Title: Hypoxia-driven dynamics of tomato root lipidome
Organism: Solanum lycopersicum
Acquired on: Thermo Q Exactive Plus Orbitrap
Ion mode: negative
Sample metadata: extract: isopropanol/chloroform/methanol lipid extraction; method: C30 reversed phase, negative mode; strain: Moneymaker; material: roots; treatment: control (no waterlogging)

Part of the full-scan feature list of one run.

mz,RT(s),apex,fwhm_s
189.888,538,9.3e4,21
474.160,538,8.2e4,18
222.878,540,5.6e5,34
178.044,540,4.1e5,48
219.878,540,3.7e5,70
220.877,540,3.7e5,32
216.879,540,3.3e5,34
339.038,540,2.8e5,88
190.888,540,1.9e5,38
218.877,540,1.6e5,45
162.892,540,1.6e5,112
441.295,540,1.4e5,11
159.893,540,1.1e5,104
953.548,540,9.7e4,17
325.039,540,8.0e4,61
619.422,542,7.1e5,18
224.880,542,2.0e5,40
160.892,542,1.0e5,89
112.945,543,1.4e5,64
170.832,543,1.1e5,40
394.275,543,7.9e4,10
527.396,545,5.2e5,16
143.034,545,9.0e4,190
112.980,546,1.6e5,27
115.880,548,1.3e5,6
159.065,548,1.1e5,54
529.347,548,7.9e4,18
683.474,550,1.4e5,16
531.349,550,1.1e5,14
685.441,550,9.7e4,16
529.327,550,9.3e4,16
113.023,551,2.1e5,16
624.425,551,1.8e5,18
115.916,551,1.7e5,24
555.363,551,1.6e5,21
101.940,553,1.6e5,16
475.364,554,1.6e5,13
144.928,554,1.1e5,46
837.483,556,3.1e5,8
853.488,558,5.2e5,8
